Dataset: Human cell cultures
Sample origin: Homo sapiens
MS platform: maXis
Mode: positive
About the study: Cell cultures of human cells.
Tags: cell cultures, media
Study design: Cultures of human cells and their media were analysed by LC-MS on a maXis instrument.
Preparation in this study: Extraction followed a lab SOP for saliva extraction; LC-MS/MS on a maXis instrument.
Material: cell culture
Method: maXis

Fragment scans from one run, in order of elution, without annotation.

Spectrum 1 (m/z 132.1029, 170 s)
M/Z | RelativeIntensity
86.098 | 0.722
113.962 | 0.181
115.034 | 0.054
121.967 | 0.174
132.105 | 1.000

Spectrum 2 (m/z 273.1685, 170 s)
M/Z | RelativeIntensity
129.100 | 0.172
157.032 | 0.105
213.120 | 0.080
231.117 | 0.118
255.152 | 0.137
273.171 | 1.000

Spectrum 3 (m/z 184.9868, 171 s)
M/Z | RelativeIntensity
115.961 | 0.684
123.079 | 0.748
143.955 | 0.800
151.093 | 0.537
161.969 | 0.485
162.964 | 1.000
163.097 | 0.790
179.971 | 0.885

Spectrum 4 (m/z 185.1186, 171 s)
M/Z | RelativeIntensity
98.948 | 0.442
140.993 | 1.000
142.955 | 0.358
143.960 | 0.970
171.083 | 0.697
181.949 | 0.521

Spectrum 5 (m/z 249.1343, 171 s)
M/Z | RelativeIntensity
115.081 | 0.302
130.059 | 0.207
143.054 | 0.417
143.077 | 0.354
157.058 | 0.336
161.082 | 0.247
161.097 | 0.354
173.070 | 0.491
177.127 | 0.232
187.089 | 0.616
217.106 | 1.000

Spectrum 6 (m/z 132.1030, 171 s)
M/Z | RelativeIntensity
86.098 | 0.188
86.112 | 0.152
113.971 | 0.151
115.968 | 0.039
132.101 | 1.000

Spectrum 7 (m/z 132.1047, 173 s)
M/Z | RelativeIntensity
86.097 | 1.000
87.100 | 0.134
107.009 | 0.183
116.972 | 0.018
132.102 | 0.748

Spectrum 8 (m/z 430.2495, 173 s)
M/Z | RelativeIntensity
123.115 | 0.302
133.074 | 0.224
159.056 | 0.215
195.081 | 0.145
208.952 | 0.031
216.085 | 0.170
216.118 | 1.000
217.135 | 0.177
289.856 | 0.172
299.977 | 0.085
303.098 | 0.197
352.079 | 0.148
392.845 | 0.168

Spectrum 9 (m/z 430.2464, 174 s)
M/Z | RelativeIntensity
159.064 | 0.178
179.078 | 0.197
216.122 | 0.262
235.936 | 0.137
242.135 | 0.068
243.163 | 0.219
308.842 | 0.213
314.879 | 0.183
322.160 | 0.134
359.134 | 0.158
430.248 | 1.000

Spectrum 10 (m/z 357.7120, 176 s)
M/Z | RelativeIntensity
115.044 | 0.181
127.091 | 0.478
140.094 | 0.071
143.091 | 0.148
202.107 | 0.110
216.118 | 0.582
217.119 | 0.533
225.852 | 0.264
229.998 | 0.374
241.141 | 0.495
247.128 | 0.385
250.150 | 1.000
321.265 | 0.220
325.212 | 0.379
354.841 | 0.099
357.715 | 0.313

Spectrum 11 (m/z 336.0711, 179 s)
M/Z | RelativeIntensity
151.099 | 0.058
206.039 | 0.215
222.074 | 0.230
237.080 | 0.215
254.098 | 0.174
256.121 | 0.195
279.212 | 0.166
313.889 | 0.189
318.176 | 0.235
319.294 | 0.352
336.074 | 1.000

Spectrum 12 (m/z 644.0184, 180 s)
M/Z | RelativeIntensity
200.135 | 0.120
219.892 | 0.156
255.149 | 0.204
314.942 | 0.117
334.833 | 0.161
376.820 | 0.151
413.038 | 0.179
414.763 | 0.168
428.945 | 0.056
433.964 | 0.204
434.774 | 0.143
436.745 | 0.130
465.817 | 0.087
561.852 | 0.033
563.712 | 0.066
564.858 | 0.110
596.724 | 0.122
611.530 | 0.173
622.780 | 0.151
641.284 | 0.112
644.022 | 1.000

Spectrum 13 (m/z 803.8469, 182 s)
M/Z | RelativeIntensity
167.079 | 0.292
172.074 | 0.477
173.056 | 1.000
175.106 | 0.420
214.106 | 0.354
220.906 | 0.337
242.107 | 0.354
245.147 | 0.346
260.092 | 0.321
264.139 | 0.399
283.150 | 0.271
288.117 | 0.271
289.143 | 0.663
312.074 | 0.251
354.182 | 0.453
357.139 | 0.280
358.145 | 0.354
362.130 | 0.300
376.119 | 0.255
414.805 | 0.271
472.169 | 0.288
474.241 | 0.259
519.238 | 0.547
520.245 | 0.321
570.302 | 0.333
598.223 | 0.271
653.258 | 0.342
656.294 | 0.342
666.307 | 0.412
708.810 | 0.255
714.353 | 0.304
716.789 | 0.379
718.304 | 0.280
772.425 | 0.259
794.848 | 0.580
797.399 | 0.276

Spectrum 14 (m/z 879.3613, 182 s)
M/Z | RelativeIntensity
118.085 | 0.215
187.070 | 0.242
210.089 | 0.226
217.089 | 0.273
227.075 | 0.508
229.073 | 0.354
245.079 | 0.417
324.156 | 0.316
327.138 | 0.222
356.154 | 0.303
358.156 | 0.205
371.153 | 0.316
375.116 | 0.242
400.171 | 0.229
404.190 | 0.232
407.167 | 0.303
419.189 | 0.209
454.206 | 0.434
468.140 | 0.333
486.155 | 0.219
504.163 | 0.815
505.163 | 0.357
513.228 | 0.249
541.207 | 0.323
573.268 | 0.219
583.255 | 0.222
622.002 | 0.306
622.028 | 0.269
694.268 | 0.215
726.564 | 0.273
761.702 | 0.222
859.876 | 0.293
860.863 | 0.226
868.365 | 0.417
868.885 | 0.535
879.357 | 1.000

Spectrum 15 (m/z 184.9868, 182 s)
M/Z | RelativeIntensity
97.067 | 0.280
141.000 | 0.341
143.959 | 0.375
160.971 | 0.284
161.974 | 0.799
162.989 | 0.533
163.112 | 1.000
179.974 | 0.363

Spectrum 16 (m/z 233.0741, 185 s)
M/Z | RelativeIntensity
75.047 | 0.100
125.012 | 0.073
125.112 | 0.060
131.977 | 0.076
142.104 | 0.016
148.971 | 0.088
157.116 | 0.074
160.079 | 0.053
161.092 | 0.094
173.041 | 0.079
183.042 | 0.121
185.051 | 0.127
203.061 | 0.093
211.934 | 0.111
217.106 | 0.248
228.984 | 0.080
233.072 | 1.000

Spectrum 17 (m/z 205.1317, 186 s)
M/Z | RelativeIntensity
129.137 | 0.057
146.954 | 0.085
163.941 | 0.105
169.096 | 0.038
178.102 | 0.126
178.122 | 0.071
179.127 | 0.083
195.060 | 0.141
200.937 | 0.066
205.129 | 1.000

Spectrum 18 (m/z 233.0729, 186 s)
M/Z | RelativeIntensity
100.076 | 0.039
109.068 | 0.297
113.963 | 0.242
126.090 | 0.270
129.058 | 0.242
143.120 | 0.215
173.081 | 0.249
185.061 | 0.339
190.061 | 0.167
199.087 | 0.249
211.930 | 0.300
217.108 | 1.000
233.070 | 0.258

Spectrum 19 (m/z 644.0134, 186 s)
M/Z | RelativeIntensity
256.873 | 0.293
304.905 | 0.179
332.109 | 0.249
427.116 | 0.223
429.828 | 0.168
547.239 | 0.110
547.773 | 0.103
548.765 | 0.264
562.093 | 0.135
571.017 | 0.212
586.199 | 0.227
618.475 | 0.073
644.020 | 1.000

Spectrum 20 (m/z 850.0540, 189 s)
M/Z | RelativeIntensity
167.108 | 0.099
220.969 | 0.147
226.918 | 0.080
252.018 | 0.078
261.047 | 0.075
268.129 | 0.154
287.999 | 0.112
308.139 | 0.120
319.946 | 0.119
329.974 | 0.090
331.167 | 0.120
340.801 | 0.110
389.996 | 0.109
391.938 | 0.117
411.806 | 0.097
418.269 | 0.084
431.942 | 0.087
446.120 | 0.086
452.958 | 0.080
472.918 | 0.121
502.787 | 0.076
514.291 | 0.108
521.036 | 0.080
526.300 | 0.074
619.737 | 0.091
639.094 | 0.078
676.038 | 0.106
693.994 | 0.140
750.831 | 0.098
798.362 | 0.211
808.008 | 1.000
808.988 | 0.286
810.017 | 0.109
828.843 | 0.091
829.625 | 0.144
850.042 | 0.569

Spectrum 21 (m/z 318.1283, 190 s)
M/Z | RelativeIntensity
133.076 | 0.093
167.106 | 0.067
173.061 | 0.046
188.181 | 0.026
201.046 | 1.000
202.101 | 0.038
219.059 | 0.608
220.059 | 0.194
227.144 | 0.082
235.176 | 0.051
243.143 | 0.144
245.072 | 0.716
246.081 | 0.109
247.072 | 0.111
252.127 | 0.033
260.093 | 0.091
273.066 | 0.979
273.119 | 0.118
274.086 | 0.061
275.880 | 0.044
276.877 | 0.079
296.028 | 0.081
303.297 | 0.105
318.126 | 0.539

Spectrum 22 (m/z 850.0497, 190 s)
M/Z | RelativeIntensity
210.106 | 0.104
213.090 | 0.155
228.915 | 0.144
249.901 | 0.110
264.845 | 0.159
287.099 | 0.167
297.120 | 0.208
299.932 | 0.089
300.845 | 0.159
350.980 | 0.136
406.868 | 0.112
420.805 | 0.123
424.287 | 0.108
428.129 | 0.093
441.819 | 0.157
474.205 | 0.129
494.853 | 0.129
518.755 | 0.106
529.865 | 0.117
562.276 | 0.138
588.326 | 0.138
614.837 | 0.112
620.843 | 0.104
655.963 | 0.125
675.975 | 0.256
676.332 | 0.210
699.234 | 0.153
735.774 | 0.208
789.872 | 0.167
805.595 | 0.208
808.006 | 1.000
809.020 | 0.504
809.953 | 0.161
810.016 | 0.150
813.203 | 0.104
844.562 | 0.089

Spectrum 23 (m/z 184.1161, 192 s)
M/Z | RelativeIntensity
95.017 | 0.139
99.952 | 0.090
114.958 | 0.097
115.959 | 0.097
122.106 | 0.101
125.083 | 0.093
132.968 | 0.126
139.111 | 0.161
143.090 | 0.204
143.963 | 0.181
144.088 | 0.131
156.134 | 0.183
157.143 | 0.142
159.968 | 0.251
161.098 | 0.527
161.974 | 0.435
163.100 | 0.045
165.104 | 0.118
166.095 | 0.081
169.077 | 0.029
179.109 | 0.280
184.116 | 1.000

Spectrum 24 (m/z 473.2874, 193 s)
M/Z | RelativeIntensity
102.093 | 0.890
123.118 | 0.633
125.030 | 0.449
202.109 | 0.918
271.016 | 0.441
283.027 | 0.652
318.843 | 0.294
322.204 | 0.505
322.951 | 0.541
358.953 | 0.312
359.928 | 1.000
373.116 | 0.587
382.280 | 0.688
405.843 | 0.349
422.979 | 0.330
423.841 | 0.147
471.280 | 0.303

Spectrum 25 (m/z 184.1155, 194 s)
M/Z | RelativeIntensity
95.019 | 0.226
97.048 | 0.250
101.046 | 0.141
107.088 | 0.165
114.956 | 0.126
115.966 | 0.174
133.975 | 0.247
141.007 | 0.178
141.959 | 0.217
143.096 | 0.169
143.956 | 0.314
148.089 | 0.128
148.976 | 0.091
151.077 | 0.221
153.958 | 0.230
156.113 | 0.128
156.144 | 0.141
157.960 | 0.150
159.969 | 0.265
161.068 | 0.139
161.103 | 0.540
161.972 | 0.471
162.107 | 0.254
177.975 | 0.074
184.115 | 1.000

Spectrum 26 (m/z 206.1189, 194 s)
M/Z | RelativeIntensity
128.952 | 0.110
161.058 | 1.000
183.957 | 0.049
192.032 | 0.133

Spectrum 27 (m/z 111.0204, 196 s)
M/Z | RelativeIntensity
83.005 | 0.732
88.024 | 1.000
90.946 | 0.366
96.009 | 0.866

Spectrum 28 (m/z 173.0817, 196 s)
M/Z | RelativeIntensity
109.067 | 0.310
148.986 | 0.392
150.014 | 0.556
173.081 | 1.000

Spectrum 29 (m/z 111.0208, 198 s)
M/Z | RelativeIntensity
87.010 | 0.864
97.007 | 1.000

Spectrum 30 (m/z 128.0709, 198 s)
M/Z | RelativeIntensity
82.068 | 0.280
109.059 | 0.146
112.077 | 0.256
128.072 | 1.000

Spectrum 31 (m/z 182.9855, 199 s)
M/Z | RelativeIntensity
89.943 | 0.489
96.971 | 0.297
98.096 | 0.334
107.083 | 0.180
125.063 | 0.406
140.959 | 0.199
142.955 | 0.041
154.010 | 0.147
159.972 | 1.000
161.095 | 0.526
165.124 | 0.368
177.979 | 0.237

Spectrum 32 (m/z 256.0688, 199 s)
M/Z | RelativeIntensity
115.964 | 0.119
125.152 | 0.049
155.066 | 0.108
164.016 | 0.021
167.070 | 0.104
178.059 | 0.154
181.023 | 0.094
182.015 | 0.113
195.118 | 0.184
196.046 | 0.205
197.026 | 0.084
197.112 | 0.096
213.912 | 0.108
221.113 | 0.088
224.037 | 0.659
226.024 | 0.102
226.961 | 0.099
232.049 | 0.134
233.038 | 0.151
237.220 | 0.184
256.065 | 1.000

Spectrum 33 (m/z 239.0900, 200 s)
M/Z | RelativeIntensity
86.056 | 0.042
97.072 | 0.419
126.088 | 0.357
159.081 | 0.208
220.059 | 0.224
239.091 | 1.000

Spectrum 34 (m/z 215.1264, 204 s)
M/Z | RelativeIntensity
79.059 | 0.095
97.051 | 0.087
98.070 | 0.085
99.046 | 0.311
101.059 | 0.093
111.089 | 0.099
115.080 | 0.049
123.082 | 1.000
136.917 | 0.082
155.079 | 0.040
155.985 | 0.085
157.084 | 0.309
158.092 | 0.084
167.109 | 0.103
172.942 | 0.108
172.975 | 0.073
173.150 | 0.068
173.999 | 0.060
177.945 | 0.099
177.964 | 0.114
181.087 | 0.076
181.122 | 0.878
182.123 | 0.081
185.123 | 0.072
187.116 | 0.127
191.033 | 0.120
195.911 | 0.075
195.953 | 0.202
196.174 | 0.118
197.117 | 0.046
199.099 | 0.147
199.127 | 0.094
199.945 | 0.060
201.916 | 0.042
208.955 | 0.077
210.928 | 0.085

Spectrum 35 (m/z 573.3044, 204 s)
M/Z | RelativeIntensity
123.114 | 0.115
162.074 | 0.022
202.105 | 0.560
216.119 | 0.179
246.930 | 0.127
289.173 | 0.135
337.200 | 0.111
343.013 | 0.078
373.187 | 0.095
460.912 | 0.153
472.931 | 0.179
521.714 | 0.129
536.956 | 0.149
573.309 | 1.000

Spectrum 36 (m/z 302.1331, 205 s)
M/Z | RelativeIntensity
84.055 | 0.032
115.049 | 0.032
117.071 | 0.010
123.118 | 0.022
124.117 | 0.027
132.936 | 0.017
133.060 | 0.057
177.161 | 0.025
178.070 | 0.035
183.034 | 0.027
193.097 | 0.119
194.114 | 0.026
201.055 | 0.046
202.049 | 0.022
203.068 | 0.026
213.044 | 0.022
219.061 | 0.016
233.132 | 0.018
236.953 | 0.015
240.056 | 0.023
249.282 | 0.028
257.071 | 1.000
258.077 | 0.167
259.075 | 0.025
279.089 | 0.012
285.015 | 0.025
302.133 | 0.463

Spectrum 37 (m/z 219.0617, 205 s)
M/Z | RelativeIntensity
122.064 | 0.042
128.948 | 0.101
139.982 | 0.141
157.985 | 0.095
172.942 | 0.095
190.947 | 0.168
201.046 | 0.256
201.066 | 0.120
202.046 | 0.101
209.073 | 0.072
219.058 | 1.000

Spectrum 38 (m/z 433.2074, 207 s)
M/Z | RelativeIntensity
111.049 | 0.151
155.071 | 0.130
173.076 | 0.114
201.052 | 0.094
219.058 | 0.184
237.913 | 0.077
266.899 | 0.153
273.126 | 0.138
276.920 | 0.107
324.095 | 0.107
328.177 | 0.090
345.164 | 0.147
373.184 | 0.059
389.188 | 0.142
410.046 | 0.121
433.210 | 1.000

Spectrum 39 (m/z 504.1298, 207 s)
M/Z | RelativeIntensity
188.019 | 0.249
219.053 | 0.103
244.007 | 0.170
245.057 | 0.202
256.899 | 0.138
260.035 | 0.170
266.046 | 0.130
270.015 | 0.160
271.024 | 0.167
287.047 | 0.150
288.026 | 0.416
289.027 | 0.362
289.221 | 0.089
290.017 | 0.079
291.039 | 0.064
291.123 | 0.091
295.769 | 0.062
306.034 | 0.163
307.252 | 0.099
307.371 | 0.160
319.116 | 0.172
333.066 | 0.202
346.084 | 0.199
376.073 | 0.269
377.088 | 0.303
379.091 | 0.278
426.057 | 0.217
457.118 | 0.222
460.258 | 0.172
474.120 | 0.180
501.444 | 0.044
502.120 | 0.135
504.122 | 1.000

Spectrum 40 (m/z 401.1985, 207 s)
M/Z | RelativeIntensity
115.959 | 0.209
127.092 | 0.177
135.974 | 0.226
152.068 | 0.094
154.084 | 0.643
160.117 | 0.160
185.945 | 0.183
191.147 | 0.157
201.048 | 0.274
219.041 | 0.223
227.926 | 0.249
229.926 | 0.174
239.067 | 0.157
283.091 | 0.163
286.900 | 0.160
299.080 | 0.266
309.060 | 0.323
313.798 | 0.034
329.965 | 0.183
338.985 | 0.143
342.968 | 0.297
348.098 | 0.217
354.134 | 0.131
356.141 | 1.000
357.073 | 0.111
357.132 | 0.426
361.033 | 0.071
366.984 | 0.394
378.868 | 0.191
381.199 | 0.177
387.001 | 0.314
